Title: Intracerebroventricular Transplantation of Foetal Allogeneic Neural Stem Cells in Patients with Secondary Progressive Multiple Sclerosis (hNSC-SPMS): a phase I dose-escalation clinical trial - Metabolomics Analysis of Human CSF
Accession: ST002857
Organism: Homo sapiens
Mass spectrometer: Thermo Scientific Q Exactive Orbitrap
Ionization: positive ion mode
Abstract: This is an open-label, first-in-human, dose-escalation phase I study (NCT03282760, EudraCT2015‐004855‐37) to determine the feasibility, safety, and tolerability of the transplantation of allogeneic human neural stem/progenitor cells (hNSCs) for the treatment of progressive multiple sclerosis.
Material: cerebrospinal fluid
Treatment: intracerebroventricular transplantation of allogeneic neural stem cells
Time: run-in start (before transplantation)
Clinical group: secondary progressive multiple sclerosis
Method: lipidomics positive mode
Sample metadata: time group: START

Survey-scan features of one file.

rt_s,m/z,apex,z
12,239.1489,2.2e5,-
12,450.6645,1.9e5,-
13,320.8577,2.5e5,-
13,380.8133,2.5e5,-
13,442.7910,2.1e5,-
13,438.9708,2.1e5,-
13,387.9159,1.5e5,-
14,584.7496,2.3e5,-
14,298.8101,1.8e5,-
14,586.7473,1.7e5,-
14,578.9324,1.5e5,-
16,564.5847,2.3e5,-
16,338.9205,2.0e5,-
16,263.0737,2.0e5,-
16,480.8330,1.8e5,-
16,212.8389,1.8e5,-
16,214.8360,1.7e5,-
17,794.6198,2.6e5,-
17,792.6226,2.4e5,-
17,738.6585,2.3e5,-
17,770.5738,2.2e5,-
17,472.8848,2.1e5,-
17,704.7442,2.0e5,-
17,924.7113,2.0e5,-
17,332.9230,2.0e5,-
17,474.8817,2.0e5,-
17,412.7563,1.9e5,-
17,450.8371,1.9e5,-
17,414.9262,1.8e5,-
17,149.0185,1.7e5,-
17,252.9169,1.6e5,-
17,187.0577,1.6e5,-
17,165.0135,1.4e5,-
18,458.8481,2.7e5,-
18,331.0028,2.7e5,-
18,496.9293,2.4e5,-
18,434.8033,2.2e5,-
18,866.7529,2.2e5,-
18,780.7558,2.2e5,-
18,518.8039,2.0e5,-
18,886.8039,2.0e5,-
18,946.7592,1.9e5,-
18,646.7860,1.9e5,-
18,600.8067,1.8e5,-
18,277.1048,1.5e5,-
18,378.8419,1.5e5,-
18,498.9262,1.5e5,-
18,376.8450,1.4e5,-
19,524.7939,2.7e5,-
19,444.7879,2.6e5,-
19,910.8475,2.6e5,-
19,936.8899,2.6e5,-
19,207.0144,2.5e5,-
19,520.9738,2.5e5,-
19,832.8388,2.3e5,-
19,688.7994,2.3e5,-
19,312.9880,2.3e5,-
19,482.8670,2.2e5,-
19,542.8484,2.2e5,-
19,210.0502,2.1e5,-
19,634.9188,2.1e5,-
19,970.8038,2.1e5,-
19,482.9132,2.1e5,-
19,748.7562,2.0e5,-
19,666.7529,2.0e5,-
19,540.8511,2.0e5,-
19,774.8808,1.9e5,-
19,994.8483,1.9e5,-
19,176.0658,1.8e5,-
19,484.8638,1.7e5,-
19,622.8534,1.7e5,-
19,404.8576,1.4e5,-
20,670.9404,2.7e5,-
20,386.8291,2.5e5,-
20,690.7977,2.5e5,-
20,384.8322,2.4e5,-
20,426.9305,2.4e5,-
20,627.0209,2.2e5,-
20,646.8958,2.0e5,-
20,566.8929,1.9e5,-
20,528.7883,1.6e5,-
20,342.9308,1.6e5,-
20,413.0049,1.6e5,-
20,286.9432,1.5e5,-
20,495.0081,1.4e5,-
22,633.1496,2.7e5,1
22,702.8916,2.5e5,-
22,784.8959,2.5e5,-
22,616.9922,2.4e5,-
22,762.9311,2.4e5,-
22,530.8981,2.3e5,-
22,452.9856,2.2e5,-
22,805.0421,2.2e5,-
22,554.9996,2.1e5,-
22,698.9947,2.1e5,-
22,395.0275,2.0e5,-
22,948.9831,2.0e5,-
22,887.0450,1.6e5,-
23,726.9354,2.6e5,-
23,472.9396,2.6e5,-
